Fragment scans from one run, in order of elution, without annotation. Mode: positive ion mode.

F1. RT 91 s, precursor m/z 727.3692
693.377;100% / 694.379;33% / 725.364;15%
695.383;9% / 247.176;8% / 334.208;7%
200.139;5% / 86.060;5% / 465.230;5%
708.341;5% / 131.081;4%

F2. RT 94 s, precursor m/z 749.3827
737.404;100% / 738.406;34% / 350.204;12%
481.227;11% / 739.409;9% / 334.208;9%
263.171;9% / 735.389;8% / 247.177;8%
649.304;7% / 105.103;6% / 465.231;5%
273.182;5% / 86.060;3% / 131.081;3%
404.203;3% / 377.132;3% / 489.190;2%
359.121;2% / 255.170;2% / 114.054;2%
89.107;2% / 482.232;2%

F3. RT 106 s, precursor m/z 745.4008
737.404;100% / 738.407;37% / 334.208;8%
739.411;8% / 263.172;5% / 465.233;5%
350.203;5% / 247.177;4% / 481.226;4%
649.305;4% / 86.060;3% / 105.102;3%
89.108;2% / 131.082;2% / 377.130;2%
273.184;2%

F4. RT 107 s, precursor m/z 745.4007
737.404;100% / 738.407;38% / 334.208;7%
739.408;7% / 465.231;6% / 247.176;5%
350.202;5% / 263.171;4% / 105.103;4%
481.228;4% / 735.389;3% / 86.060;3%
649.305;3% / 131.081;3% / 89.107;2%
273.182;2%

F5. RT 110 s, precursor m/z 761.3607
761.363;100% / 753.403;10% / 754.404;7%
247.177;6% / 759.381;5% / 737.401;5%
489.190;5%

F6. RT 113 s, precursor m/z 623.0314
623.032;100% / 540.006;72% / 393.972;40%
477.990;40% / 475.995;28% / 413.977;26%
558.020;25% / 331.954;23% / 455.987;23%
415.972;22% / 351.960;17% / 289.943;15%
291.941;11% / 541.010;10% / 269.937;9%
352.943;9% / 329.958;9% / 290.927;9%
125.992;8% / 311.948;8% / 274.933;8%
333.951;8% / 349.966;8% / 287.948;8%
373.962;7% / 395.967;7% / 353.956;7%
391.975;6%

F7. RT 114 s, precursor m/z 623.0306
623.032;100% / 540.007;77% / 393.971;37%
477.990;33% / 475.994;32% / 455.988;31%
558.017;26% / 331.953;24% / 413.976;22%
351.961;18% / 289.943;17% / 415.972;15%
125.991;13% / 269.937;13% / 333.950;10%
291.939;10% / 541.008;9% / 287.949;9%
457.985;9% / 373.965;9% / 395.967;9%
353.956;8% / 274.931;8% / 311.948;7%
329.960;7% / 290.927;7% / 245.937;7%
309.952;7%

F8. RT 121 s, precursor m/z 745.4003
737.405;100% / 738.407;34% / 739.408;8%
334.208;6% / 465.231;5% / 350.206;5%
247.177;5% / 481.227;5% / 263.172;4%
105.102;3% / 86.060;3% / 649.306;3%
735.388;2% / 131.081;2% / 273.181;2%

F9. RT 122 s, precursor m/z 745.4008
737.404;100% / 738.406;35% / 739.410;7%
334.209;7% / 465.231;5% / 350.204;5%
247.176;5% / 481.226;5% / 86.060;4%
263.171;4% / 105.103;3% / 649.306;3%
735.390;3% / 131.081;3%

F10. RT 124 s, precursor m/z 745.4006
737.403;100% / 738.407;38% / 739.409;8%
334.208;8% / 465.230;7% / 247.176;5%
263.171;5% / 350.204;5% / 481.225;5%
105.102;4% / 131.081;3% / 86.060;3%
649.303;3% / 244.092;2% / 273.182;2%
735.389;2% / 491.237;2%

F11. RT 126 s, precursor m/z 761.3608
761.361;100% / 753.400;11% / 754.401;8%
247.176;7% / 737.405;7% / 441.194;6%
287.128;5% / 86.059;5% / 489.187;4%

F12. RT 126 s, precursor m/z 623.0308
623.031;100% / 540.006;68% / 477.990;40%
393.971;37% / 475.994;30% / 558.017;28%
455.987;28% / 331.954;25% / 413.977;25%
415.974;21% / 351.961;15% / 289.943;14%
269.937;13% / 290.928;11% / 291.940;10%
125.992;10% / 353.956;10% / 333.950;10%
457.982;9% / 329.958;8% / 287.948;8%
311.946;8% / 395.968;7% / 373.964;6%
541.009;6% / 352.944;6% / 267.941;6%
391.974;5%

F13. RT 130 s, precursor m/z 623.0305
623.032;100% / 540.007;69% / 477.990;45%
393.972;38% / 455.988;30% / 475.994;29%
331.954;27% / 413.977;27% / 558.017;24%
415.972;21% / 351.960;21% / 289.944;17%
269.937;12% / 291.940;12% / 125.991;12%
329.958;12% / 290.927;11% / 287.947;10%
311.948;9% / 333.951;9% / 353.956;9%
457.988;8% / 349.965;8% / 309.951;7%
292.925;7% / 541.009;7% / 274.932;6%
373.966;6%

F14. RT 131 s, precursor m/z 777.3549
777.356;100% / 287.130;32% / 374.163;12%
356.152;6% / 288.132;5%

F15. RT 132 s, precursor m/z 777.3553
777.356;100% / 287.130;39% / 374.161;15%
356.152;6% / 655.250;4% / 399.219;4%
288.133;4%

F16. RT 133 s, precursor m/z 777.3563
777.355;100% / 287.130;40% / 374.161;17%
356.151;6% / 288.133;4% / 655.253;4%
441.190;4% / 399.220;4% / 263.170;2%

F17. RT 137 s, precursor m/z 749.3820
737.404;100% / 738.407;35% / 739.411;9%
334.209;8% / 247.177;7% / 465.231;7%
649.307;2% / 743.357;2%

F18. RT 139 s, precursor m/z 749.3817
737.403;100% / 738.407;36% / 739.409;8%
334.209;8% / 247.176;7% / 465.231;6%
89.108;2%

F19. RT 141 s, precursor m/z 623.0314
623.032;100% / 540.006;69% / 477.989;42%
393.971;38% / 475.993;31% / 558.017;27%
455.988;23% / 331.954;23% / 413.977;20%
351.959;17% / 415.971;16% / 289.943;15%
269.937;13% / 290.926;11% / 125.992;10%
541.007;10% / 291.940;9% / 333.950;8%
329.959;7% / 287.948;7% / 457.985;7%
395.966;7% / 274.933;6% / 373.965;6%
349.964;6% / 352.944;6% / 311.947;6%
309.952;6%

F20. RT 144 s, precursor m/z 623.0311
623.031;100% / 540.007;76% / 393.971;41%
477.990;41% / 475.994;32% / 455.988;28%
558.015;25% / 331.953;25% / 413.977;24%
415.973;19% / 351.960;18% / 289.943;17%
291.938;14% / 269.936;11% / 373.964;10%
125.991;10% / 457.987;10% / 290.927;10%
353.956;8% / 287.947;8% / 333.950;8%
352.946;8% / 329.958;8% / 309.951;7%
292.923;7% / 395.968;7% / 541.010;6%
349.963;6%

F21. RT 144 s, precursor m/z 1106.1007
737.404;100% / 738.407;38% / 739.408;8%

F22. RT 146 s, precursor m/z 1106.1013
737.403;100% / 738.405;38% / 739.408;10%

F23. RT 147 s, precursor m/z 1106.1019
737.403;100% / 738.407;35% / 739.409;10%
740.416;2%

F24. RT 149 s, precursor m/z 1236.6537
737.403;100% / 738.406;38% / 761.361;13%
739.410;8% / 762.363;4%

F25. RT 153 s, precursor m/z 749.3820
737.404;100% / 738.406;37% / 334.209;9%
739.409;8% / 247.177;7% / 465.230;6%
89.107;2% / 743.353;2%

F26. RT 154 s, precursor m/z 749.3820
737.404;100% / 738.406;37% / 739.409;9%
334.209;8% / 247.176;6% / 465.231;6%

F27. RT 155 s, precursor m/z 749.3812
737.403;100% / 738.406;38% / 334.208;10%
465.230;9% / 247.176;9% / 739.409;9%
89.108;3% / 489.189;2% / 743.350;2%
86.060;2% / 719.391;2%

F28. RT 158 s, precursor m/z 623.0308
623.031;100% / 540.005;90% / 477.989;48%
393.970;43% / 475.994;34% / 558.018;32%
331.954;29% / 455.987;26% / 413.977;24%
415.974;21% / 351.961;18% / 289.944;17%
541.009;13% / 290.927;12% / 269.937;12%
333.950;11% / 291.938;11% / 353.956;10%
395.968;10% / 274.933;9% / 329.960;9%
457.983;9% / 125.992;9% / 287.947;9%
309.953;9% / 349.966;8% / 373.964;8%
352.943;7%

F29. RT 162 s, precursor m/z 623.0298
623.032;100% / 540.007;72% / 393.971;43%
477.990;36% / 558.018;30% / 475.995;29%
331.953;28% / 455.987;25% / 413.977;23%
415.974;21% / 351.959;19% / 125.991;15%
289.942;14% / 373.966;11% / 269.936;11%
290.928;9% / 291.939;9% / 457.983;9%
353.956;8% / 541.010;8% / 287.948;8%
333.949;8% / 329.956;8% / 311.948;7%
309.954;7% / 395.965;7% / 391.976;6%
349.965;6%

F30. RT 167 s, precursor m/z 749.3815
737.403;100% / 738.406;36% / 334.209;10%
739.409;8% / 247.177;7% / 465.231;6%
89.107;2%

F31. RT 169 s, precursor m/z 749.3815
737.404;100% / 738.407;36% / 739.409;9%
247.176;7% / 334.209;7% / 465.231;7%
655.252;2%

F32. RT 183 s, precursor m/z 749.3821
737.404;100% / 738.406;36% / 739.409;9%
334.208;8% / 247.176;7% / 465.231;5%
719.396;2%

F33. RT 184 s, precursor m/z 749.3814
737.403;100% / 738.407;35% / 334.209;10%
739.411;9% / 247.176;9% / 465.230;8%
655.254;3% / 131.081;3% / 89.107;2%
489.190;2% / 335.213;2% / 743.350;2%

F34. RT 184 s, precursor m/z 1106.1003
737.404;100% / 738.407;36% / 739.410;9%

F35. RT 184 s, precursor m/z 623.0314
623.033;100% / 540.007;81% / 393.972;37%
477.989;36% / 558.018;31% / 455.989;29%
475.994;27% / 331.955;24% / 413.976;24%
415.974;22% / 351.960;21% / 289.944;13%
290.927;12% / 541.009;12% / 125.991;10%
395.966;10% / 457.988;10% / 333.949;9%
373.967;9% / 287.946;9% / 329.957;8%
353.956;8% / 269.938;8% / 291.939;8%
311.949;7% / 267.941;7%

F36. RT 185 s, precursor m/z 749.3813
737.404;100% / 738.406;37% / 334.209;11%
247.177;10% / 739.409;9% / 465.231;8%
89.108;3% / 86.060;3% / 131.081;2%
72.081;2%

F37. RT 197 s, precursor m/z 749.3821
737.403;100% / 738.405;35% / 739.410;9%
334.209;7% / 247.176;6% / 465.230;5%

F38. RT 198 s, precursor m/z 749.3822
737.403;100% / 738.408;36% / 334.209;9%
739.406;9% / 247.176;8% / 465.231;7%
89.107;3% / 743.350;3% / 719.390;2%
740.410;2% / 72.081;2%

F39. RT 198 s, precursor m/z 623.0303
623.032;100% / 540.006;71% / 393.970;40%
477.989;38% / 455.987;30% / 475.994;28%
558.017;27% / 331.953;25% / 413.977;23%
415.972;20% / 351.960;20% / 289.942;15%
290.927;13% / 287.948;11% / 329.958;11%
291.938;10% / 269.937;10% / 395.965;10%
353.956;10% / 457.984;9% / 541.009;9%
333.950;8% / 125.991;7% / 311.946;7%
373.964;7% / 186.963;7% / 309.952;7%
391.976;7%

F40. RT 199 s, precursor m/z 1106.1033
737.404;100% / 738.406;37% / 739.409;8%

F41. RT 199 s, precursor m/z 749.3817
737.403;100% / 738.406;36% / 334.208;10%
739.408;10% / 247.176;10% / 465.232;6%
89.108;3% / 72.081;2% / 86.060;2%
740.409;2%

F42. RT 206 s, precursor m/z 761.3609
761.361;100% / 737.403;13% / 247.175;8%
489.190;5% / 441.192;5%

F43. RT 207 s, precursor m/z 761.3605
761.361;100% / 737.403;11% / 759.377;6%
247.176;5%

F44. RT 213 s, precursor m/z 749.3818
737.404;100% / 738.406;36% / 739.409;7%
334.207;6% / 247.177;6% / 465.232;6%
244.165;3% / 89.107;2%

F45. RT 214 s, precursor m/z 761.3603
761.361;100% / 737.403;16% / 247.177;9%
441.193;4%

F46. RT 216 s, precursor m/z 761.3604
761.362;100% / 737.404;20% / 247.176;8%
136.061;7% / 348.070;6% / 738.408;5%
70.065;3%

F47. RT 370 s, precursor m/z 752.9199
215.139;100% / 653.359;44% / 752.921;42%
360.191;31% / 340.162;20% / 654.363;19%
70.065;18% / 226.118;17% / 316.187;14%
453.246;13% / 216.143;12% / 296.197;11%
197.128;7% / 230.114;6% / 751.366;6%
638.349;6% / 425.251;6% / 263.139;5%
308.197;5% / 173.128;5% / 86.096;4%

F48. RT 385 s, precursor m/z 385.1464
385.146;100% / 70.065;10% / 213.073;9%
299.109;6% / 281.099;5% / 195.062;4%

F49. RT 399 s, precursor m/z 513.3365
268.163;100% / 195.110;31% / 151.096;24%
238.165;15% / 183.086;15% / 122.057;13%
266.146;11% / 95.034;11% / 269.167;10%
108.042;7% / 106.026;5% / 110.057;5%
196.112;3% / 166.084;3% / 193.094;3%
267.150;3% / 70.065;3% / 152.099;3%

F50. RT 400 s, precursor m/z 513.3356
268.163;100% / 195.110;36% / 151.097;26%
238.165;15% / 122.057;14% / 269.166;14%
183.086;14% / 95.034;10% / 108.042;6%
266.149;6% / 110.058;5% / 166.083;3%
70.065;3%

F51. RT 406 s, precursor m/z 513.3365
268.163;100% / 195.110;32% / 151.096;22%
238.165;14% / 122.057;14% / 269.165;12%
183.086;12% / 95.034;11% / 108.042;5%
110.057;4% / 196.113;3% / 166.083;2%

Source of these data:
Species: Burkholderia cenocepacia
Mass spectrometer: impact II
Medium: M9 minimal medium
Extract: C18 SPE
Strain: K56-2
Genotype: wild type
Method: positive mode, impact II
Data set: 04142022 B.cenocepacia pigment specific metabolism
